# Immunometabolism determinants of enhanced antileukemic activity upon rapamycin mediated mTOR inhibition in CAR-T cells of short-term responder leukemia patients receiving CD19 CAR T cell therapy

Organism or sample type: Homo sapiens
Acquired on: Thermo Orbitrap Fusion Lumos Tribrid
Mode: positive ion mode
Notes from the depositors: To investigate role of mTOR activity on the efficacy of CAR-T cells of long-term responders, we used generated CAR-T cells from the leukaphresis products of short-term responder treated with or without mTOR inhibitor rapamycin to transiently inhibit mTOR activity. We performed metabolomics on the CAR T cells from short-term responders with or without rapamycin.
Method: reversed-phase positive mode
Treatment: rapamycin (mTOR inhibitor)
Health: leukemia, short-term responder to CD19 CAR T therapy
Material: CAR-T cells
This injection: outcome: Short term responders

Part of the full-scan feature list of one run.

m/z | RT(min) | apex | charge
108.0524 | 5.24 | 1.5e6 | -
205.0455 | 5.24 | 3.9e5 | -
333.1720 | 5.25 | 1.2e6 | -
120.0765 | 5.25 | 1.1e6 | -
122.0680 | 5.25 | 8.2e5 | -
149.0791 | 5.25 | 5.1e5 | -
183.0847 | 5.25 | 4.8e5 | -
211.0795 | 5.25 | 3.7e5 | -
122.0810 | 5.26 | 9.9e5 | -
102.9702 | 5.26 | 6.6e5 | -
267.0145 | 5.26 | 5.8e5 | -
251.0421 | 5.26 | 5.3e5 | -
537.2007 | 5.26 | 5.0e5 | -
387.0911 | 5.26 | 4.9e5 | -
574.1472 | 5.26 | 3.9e5 | -
543.1705 | 5.26 | 3.5e5 | -
227.2191 | 5.26 | 3.3e5 | -
275.0225 | 5.26 | 3.2e5 | -
432.0891 | 5.26 | 3.1e5 | -
137.0790 | 5.26 | 2.9e5 | -
575.1531 | 5.27 | 3.3e5 | -
166.7942 | 5.27 | 3.0e5 | -
158.9579 | 5.27 | 2.9e5 | -
119.0686 | 5.28 | 1.1e6 | -
552.1656 | 5.28 | 5.7e5 | -
395.0992 | 5.28 | 3.9e5 | -
355.1540 | 5.28 | 3.2e5 | -
164.7947 | 5.28 | 2.8e5 | -
121.0792 | 5.29 | 1.8e6 | -
646.1232 | 5.30 | 8.6e5 | -
265.0381 | 5.30 | 4.4e5 | -
113.9637 | 5.31 | 1.4e6 | -
128.9507 | 5.34 | 7.1e5 | -
139.0754 | 5.35 | 2.8e5 | -
118.0863 | 5.36 | 1.0e6 | -
108.0526 | 5.36 | 3.3e5 | -
137.1325 | 5.37 | 7.6e5 | -
149.0449 | 5.37 | 4.0e5 | -
129.1274 | 5.37 | 3.1e5 | -
357.0671 | 5.38 | 1.5e6 | -
128.9507 | 5.38 | 6.8e5 | -
118.9426 | 5.39 | 1.7e6 | -
113.9637 | 5.43 | 1.4e6 | -
107.9504 | 5.43 | 5.4e5 | -
143.9590 | 5.43 | 4.0e5 | -
102.9703 | 5.44 | 6.9e5 | -
137.1325 | 5.47 | 7.2e5 | -
107.9504 | 5.47 | 6.1e5 | -
129.1274 | 5.47 | 3.2e5 | -
125.9862 | 5.52 | 8.5e5 | -
140.9820 | 5.52 | 3.2e5 | -
140.9821 | 5.57 | 3.0e5 | -
125.9862 | 5.59 | 8.2e5 | -
137.1325 | 5.59 | 7.6e5 | -
118.0862 | 5.62 | 1.5e6 | -
102.9703 | 5.67 | 7.7e5 | -
115.9700 | 5.68 | 2.9e5 | -
125.9862 | 5.73 | 8.9e5 | -
125.9862 | 5.77 | 8.8e5 | -
121.0841 | 5.77 | 6.8e5 | -
123.0804 | 5.77 | 4.7e5 | -
140.9821 | 5.77 | 2.9e5 | -
118.0862 | 5.80 | 1.6e6 | -
107.9504 | 5.81 | 6.1e5 | -
125.9862 | 5.83 | 8.9e5 | -
102.9703 | 5.83 | 7.6e5 | -
137.1325 | 5.83 | 7.3e5 | -
138.9860 | 5.84 | 4.1e5 | -
137.9868 | 5.86 | 3.9e5 | -
128.0192 | 5.87 | 5.2e5 | -
115.9700 | 5.87 | 2.9e5 | -
125.9862 | 5.94 | 8.6e5 | -
137.1325 | 5.94 | 7.7e5 | -
110.0087 | 5.94 | 3.1e5 | -
107.9504 | 6.00 | 5.7e5 | -
140.9821 | 6.05 | 2.9e5 | -
101.0961 | 6.06 | 3.1e5 | -
102.9703 | 6.09 | 8.2e5 | -
129.1273 | 6.09 | 2.9e5 | -
118.9426 | 6.10 | 2.0e6 | -
115.9700 | 6.11 | 3.3e5 | -
125.9862 | 6.12 | 8.2e5 | -
137.1325 | 6.13 | 7.3e5 | -
110.0087 | 6.13 | 3.1e5 | -
121.0841 | 6.16 | 3.1e5 | -
137.9869 | 6.21 | 4.1e5 | -
140.9820 | 6.23 | 3.0e5 | -
113.9637 | 6.29 | 1.4e6 | -
137.1325 | 6.29 | 7.8e5 | -
128.0192 | 6.30 | 4.3e5 | -
123.0804 | 6.34 | 4.5e5 | -
128.0192 | 6.38 | 4.1e5 | -
140.9821 | 6.41 | 3.0e5 | 1
213.9227 | 6.42 | 7.4e5 | -
128.0192 | 6.43 | 4.5e5 | -
126.9505 | 6.45 | 4.6e5 | -
281.0509 | 6.47 | 6.7e5 | -
373.0805 | 6.47 | 6.1e5 | -
224.0634 | 6.48 | 7.2e5 | -
101.0961 | 6.49 | 3.1e5 | -
125.9862 | 6.51 | 8.5e5 | -
137.9869 | 6.51 | 4.0e5 | -
128.0192 | 6.53 | 4.3e5 | -
125.9862 | 6.56 | 8.4e5 | -
140.9820 | 6.57 | 2.8e5 | -
128.0192 | 6.59 | 4.2e5 | -
141.0910 | 6.59 | 3.1e5 | -
227.0223 | 6.60 | 3.1e5 | -
137.1325 | 6.62 | 7.6e5 | -
128.0192 | 6.62 | 4.3e5 | -
125.9862 | 6.66 | 8.2e5 | -
128.0192 | 6.67 | 4.4e5 | -
164.9481 | 6.67 | 4.3e5 | -
143.9590 | 6.68 | 3.9e5 | -
101.0961 | 6.68 | 3.1e5 | -
204.9279 | 6.69 | 3.7e5 | -
140.9820 | 6.69 | 2.9e5 | -
125.9862 | 6.71 | 7.8e5 | -
107.9504 | 6.71 | 6.4e5 | -
123.0804 | 6.71 | 4.7e5 | -
115.9700 | 6.73 | 3.0e5 | -
225.0431 | 6.75 | 5.8e5 | -
128.0192 | 6.75 | 4.2e5 | -
140.9820 | 6.78 | 3.0e5 | -
137.1325 | 6.79 | 8.2e5 | -
114.9712 | 6.79 | 4.5e5 | -
115.9700 | 6.82 | 2.8e5 | -
389.1116 | 6.84 | 6.0e5 | -
128.0192 | 6.84 | 4.2e5 | -
298.0828 | 6.87 | 5.7e5 | -
375.0954 | 6.88 | 4.5e5 | -
115.9700 | 6.91 | 3.0e5 | -
101.0961 | 6.92 | 3.1e5 | -
374.0986 | 6.93 | 1.6e6 | -
123.0804 | 6.93 | 4.3e5 | -
128.0192 | 6.93 | 4.2e5 | -
102.9703 | 7.01 | 8.5e5 | -
140.9821 | 7.02 | 3.0e5 | -
107.9504 | 7.03 | 6.0e5 | -
125.9862 | 7.05 | 8.1e5 | -
107.9504 | 7.10 | 6.5e5 | -
117.9347 | 7.10 | 3.4e5 | -
126.9505 | 7.11 | 4.8e5 | -
139.1118 | 7.11 | 3.0e5 | -
137.1325 | 7.11 | 7.9e5 | -
123.0804 | 7.11 | 4.5e5 | -
181.9509 | 7.15 | 3.0e5 | -
137.9869 | 7.19 | 3.9e5 | -
140.9820 | 7.20 | 2.8e5 | -
146.9375 | 7.21 | 4.0e5 | -
153.9559 | 7.22 | 4.0e5 | -
136.9532 | 7.25 | 6.4e5 | -
143.9590 | 7.25 | 3.8e5 | -
129.1274 | 7.29 | 3.5e5 | -
144.9611 | 7.30 | 1.1e6 | -
128.0192 | 7.30 | 4.4e5 | -
161.9696 | 7.30 | 2.8e5 | -
137.1325 | 7.32 | 8.0e5 | -
107.9504 | 7.32 | 5.9e5 | -
126.9505 | 7.33 | 4.7e5 | -
137.1325 | 7.35 | 7.9e5 | -
115.9700 | 7.36 | 3.4e5 | -
351.1243 | 7.36 | 3.0e5 | -
299.0619 | 7.37 | 1.2e6 | -
225.0607 | 7.37 | 6.1e5 | -
194.9435 | 7.37 | 4.2e5 | -
299.0796 | 7.39 | 3.7e5 | -
153.1274 | 7.44 | 1.3e6 | -
137.1325 | 7.44 | 7.0e5 | -
330.1458 | 7.47 | 1.5e6 | -
123.0804 | 7.48 | 4.7e5 | -
102.9703 | 7.49 | 8.4e5 | -
137.1325 | 7.49 | 8.1e5 | -
115.9700 | 7.51 | 3.0e5 | -
293.1216 | 7.51 | 2.8e5 | -
128.0192 | 7.53 | 4.2e5 | -
129.1273 | 7.55 | 2.9e5 | -
107.9504 | 7.56 | 5.3e5 | -
128.0192 | 7.58 | 3.9e5 | -
128.0192 | 7.62 | 4.1e5 | -
118.0862 | 7.63 | 1.5e6 | -
140.9821 | 7.63 | 3.3e5 | -
137.9869 | 7.64 | 4.4e5 | -
137.1325 | 7.65 | 7.1e5 | -
115.9700 | 7.65 | 2.9e5 | -
128.0192 | 7.69 | 4.7e5 | -
140.9820 | 7.71 | 3.5e5 | -
135.9454 | 7.74 | 1.9e6 | -
137.1325 | 7.75 | 7.2e5 | -
125.9862 | 7.78 | 8.7e5 | -
137.9869 | 7.78 | 5.0e5 | -
132.0036 | 7.81 | 4.6e5 | -
143.9590 | 7.81 | 3.3e5 | -
125.9862 | 7.82 | 8.9e5 | 1
128.0192 | 7.82 | 5.1e5 | -
122.0192 | 7.82 | 3.7e5 | -
129.1274 | 7.82 | 3.3e5 | -
130.0079 | 7.84 | 3.9e5 | -
135.9453 | 7.84 | 1.7e6 | -
113.9637 | 7.84 | 1.6e6 | -
122.0192 | 7.86 | 4.2e5 | -
125.9862 | 7.88 | 9.4e5 | -
128.0192 | 7.88 | 5.2e5 | -
110.0087 | 7.88 | 4.0e5 | -
102.9703 | 7.88 | 3.9e5 | -
120.0236 | 7.88 | 3.2e5 | -
467.8009 | 7.90 | 3.5e5 | -
137.1325 | 7.91 | 6.8e5 | -
137.9869 | 7.91 | 5.8e5 | -
132.0036 | 7.91 | 5.1e5 | -
135.9454 | 7.93 | 1.3e6 | -
130.0079 | 7.93 | 3.8e5 | -
140.9821 | 7.94 | 4.9e5 | -
107.9504 | 7.94 | 3.1e5 | -
118.9426 | 7.95 | 8.0e5 | -
137.1325 | 7.95 | 6.4e5 | -
138.9860 | 7.95 | 5.7e5 | -
137.9869 | 8.00 | 6.5e5 | -
140.9821 | 8.00 | 4.9e5 | -
130.0079 | 8.02 | 4.8e5 | -
120.0236 | 8.02 | 3.3e5 | -
137.1325 | 8.06 | 6.0e5 | -
122.0192 | 8.06 | 4.8e5 | -
130.0079 | 8.06 | 4.8e5 | -
110.0086 | 8.06 | 3.3e5 | -
140.9821 | 8.08 | 4.7e5 | -
123.0804 | 8.09 | 5.3e5 | -
118.0862 | 8.10 | 1.5e6 | -
125.9862 | 8.10 | 8.9e5 | 1
152.0473 | 8.10 | 6.0e5 | -
130.9664 | 8.11 | 6.2e5 | -
130.0079 | 8.11 | 5.0e5 | -
138.9860 | 8.14 | 6.2e5 | -
137.1325 | 8.14 | 5.7e5 | -
120.0236 | 8.14 | 3.4e5 | -
122.0192 | 8.17 | 5.5e5 | -
130.0079 | 8.17 | 5.2e5 | -
140.9821 | 8.18 | 5.1e5 | -
125.9862 | 8.20 | 8.7e5 | -
130.0079 | 8.20 | 5.4e5 | -
130.9664 | 8.21 | 6.7e5 | -
138.9860 | 8.21 | 6.4e5 | -
137.1325 | 8.22 | 5.7e5 | -
128.9507 | 8.24 | 1.1e6 | -
132.0036 | 8.24 | 7.4e5 | -
217.9595 | 8.24 | 4.6e5 | -
236.9388 | 8.25 | 8.2e5 | -
123.0804 | 8.27 | 1.0e6 | -
153.1274 | 8.27 | 8.6e5 | -
125.9862 | 8.27 | 8.3e5 | -
137.1325 | 8.27 | 5.2e5 | -
150.0142 | 8.28 | 6.1e5 | -
120.0236 | 8.28 | 4.2e5 | -
182.0292 | 8.28 | 2.8e5 | -
116.9662 | 8.30 | 9.6e5 | -
122.0192 | 8.32 | 5.4e5 | -
135.9454 | 8.33 | 2.8e5 | -
137.1325 | 8.34 | 5.0e5 | -
118.0863 | 8.35 | 1.5e6 | -
141.9787 | 8.35 | 5.6e5 | -
123.0804 | 8.36 | 9.7e5 | -
122.0192 | 8.36 | 5.2e5 | -
123.0804 | 8.40 | 8.7e5 | -
120.0236 | 8.40 | 3.8e5 | -
182.9852 | 8.41 | 1.6e6 | -
151.0353 | 8.41 | 3.6e5 | -
122.0964 | 8.41 | 3.4e5 | -
132.0036 | 8.42 | 7.8e5 | -
137.1325 | 8.43 | 4.7e5 | -
128.0192 | 8.46 | 2.8e5 | -
122.0964 | 8.47 | 4.1e5 | -
167.9771 | 8.48 | 1.3e6 | -
145.0353 | 8.48 | 9.3e5 | -
140.9821 | 8.48 | 5.2e5 | -
130.0079 | 8.49 | 5.1e5 | -
128.9508 | 8.52 | 1.1e6 | -
122.0192 | 8.52 | 5.1e5 | -
130.0079 | 8.53 | 6.0e5 | -
140.9821 | 8.53 | 5.1e5 | -
120.0236 | 8.54 | 4.0e5 | -
122.0193 | 8.56 | 4.9e5 | -
178.1227 | 8.58 | 1.1e6 | 1
116.9662 | 8.61 | 5.5e5 | -
990.3482 | 8.62 | 3.2e5 | 2
120.0236 | 8.64 | 3.7e5 | -
137.9870 | 8.66 | 7.6e5 | -
138.9860 | 8.68 | 6.2e5 | -
137.1325 | 8.70 | 4.3e5 | -
130.0079 | 8.75 | 5.1e5 | -
122.0192 | 8.75 | 4.4e5 | -
116.9662 | 8.75 | 4.0e5 | -
120.0236 | 8.76 | 3.9e5 | -
194.1176 | 8.77 | 1.5e6 | -
158.0029 | 8.77 | 1.1e6 | -
125.9862 | 8.77 | 8.4e5 | -
137.1325 | 8.77 | 3.9e5 | -
138.9860 | 8.81 | 5.6e5 | -
122.0193 | 8.81 | 4.0e5 | -
120.0236 | 8.81 | 3.6e5 | -
123.0804 | 8.85 | 4.5e5 | -
329.1425 | 8.90 | 7.4e5 | 1
122.0192 | 8.90 | 3.5e5 | -
123.0997 | 8.92 | 6.3e5 | 1
130.9664 | 8.92 | 6.0e5 | -
220.1181 | 8.93 | 1.2e6 | 1
151.0965 | 8.93 | 3.1e5 | -
137.1325 | 8.98 | 3.6e5 | -
354.5789 | 8.99 | 3.7e5 | 2
222.1490 | 9.00 | 1.6e6 | 1
158.0029 | 9.00 | 1.1e6 | -
247.1666 | 9.01 | 1.0e6 | 1
123.0804 | 9.02 | 4.1e5 | -
167.0128 | 9.03 | 3.5e5 | -
124.0869 | 9.03 | 2.8e5 | -
138.0914 | 9.04 | 9.7e5 | -
144.9822 | 9.05 | 1.5e6 | -
145.0353 | 9.06 | 1.3e6 | -
130.0079 | 9.06 | 4.7e5 | -
120.0236 | 9.07 | 3.1e5 | -
130.0079 | 9.10 | 4.5e5 | -
118.0862 | 9.11 | 1.3e6 | -
130.9664 | 9.11 | 5.0e5 | -
123.0998 | 9.12 | 4.9e5 | -
135.0746 | 9.12 | 3.4e5 | 1
137.0463 | 9.15 | 6.1e5 | -
261.0181 | 9.15 | 4.7e5 | -
256.0391 | 9.16 | 1.1e6 | -
373.1731 | 9.16 | 5.9e5 | -
146.0601 | 9.16 | 3.4e5 | -
232.0590 | 9.17 | 6.5e5 | -
140.0681 | 9.17 | 5.9e5 | -
125.5383 | 9.17 | 5.3e5 | -
365.0935 | 9.17 | 5.2e5 | -
348.1241 | 9.17 | 5.0e5 | -
223.0491 | 9.17 | 4.5e5 | -
342.1068 | 9.17 | 4.3e5 | -
394.0513 | 9.17 | 3.8e5 | -
259.0936 | 9.17 | 3.7e5 | -
409.1374 | 9.17 | 3.7e5 | -
289.0346 | 9.17 | 2.9e5 | -
357.0870 | 9.17 | 2.9e5 | -
134.0714 | 9.17 | 2.8e5 | -
349.0799 | 9.18 | 2.0e6 | 1
501.1577 | 9.18 | 2.0e6 | 1
172.0588 | 9.18 | 1.8e6 | -
510.1525 | 9.18 | 1.7e6 | 1
248.0978 | 9.18 | 1.1e6 | -
357.0714 | 9.18 | 9.1e5 | -
293.0291 | 9.18 | 8.6e5 | -
361.0831 | 9.18 | 7.3e5 | -
356.0796 | 9.18 | 6.3e5 | -
181.0642 | 9.18 | 6.0e5 | -
265.0339 | 9.18 | 5.6e5 | -
304.0870 | 9.18 | 5.0e5 | -
215.0602 | 9.18 | 4.4e5 | -
479.2104 | 9.18 | 4.4e5 | -
302.1964 | 9.18 | 3.6e5 | -
313.0818 | 9.18 | 3.6e5 | -
494.1847 | 9.18 | 3.4e5 | -
216.0813 | 9.18 | 3.1e5 | -
532.1342 | 9.18 | 2.9e5 | 1
363.0783 | 9.18 | 2.8e5 | -
360.0801 | 9.18 | 2.7e5 | -
252.0023 | 9.19 | 1.9e6 | -
188.0300 | 9.19 | 7.8e5 | -
252.0270 | 9.19 | 3.9e5 | -
274.0497 | 9.19 | 3.1e5 | -
238.0763 | 9.20 | 7.0e5 | -
224.0075 | 9.20 | 3.9e5 | -
239.1109 | 9.21 | 3.6e5 | -
123.0804 | 9.24 | 4.4e5 | -
217.1047 | 9.28 | 1.6e6 | 1
128.9507 | 9.28 | 8.2e5 | -
138.0913 | 9.28 | 6.5e5 | -
173.0302 | 9.29 | 3.0e5 | -
240.1806 | 9.30 | 6.4e5 | 1
130.0079 | 9.30 | 4.5e5 | -
145.0353 | 9.31 | 1.3e6 | -
128.9507 | 9.31 | 9.2e5 | -
130.9664 | 9.31 | 5.0e5 | -
123.0403 | 9.31 | 3.6e5 | -
140.9820 | 9.31 | 3.0e5 | 1
123.0804 | 9.32 | 4.0e5 | -
100.0757 | 9.32 | 3.0e5 | -
243.1830 | 9.33 | 6.0e5 | 2
138.0914 | 9.35 | 6.5e5 | -
141.9586 | 9.36 | 9.4e5 | -
236.9388 | 9.36 | 5.6e5 | -
136.0618 | 9.39 | 4.9e5 | -
190.9931 | 9.40 | 1.6e6 | -
118.0862 | 9.42 | 1.5e6 | -
125.9862 | 9.42 | 8.1e5 | -
196.1332 | 9.44 | 1.1e6 | 1
145.0352 | 9.47 | 1.3e6 | -
128.9507 | 9.49 | 7.9e5 | -
138.0913 | 9.49 | 6.3e5 | -
143.0396 | 9.50 | 5.1e5 | -
130.9664 | 9.50 | 4.8e5 | -
208.1161 | 9.51 | 1.9e6 | -
144.9822 | 9.52 | 2.0e6 | -
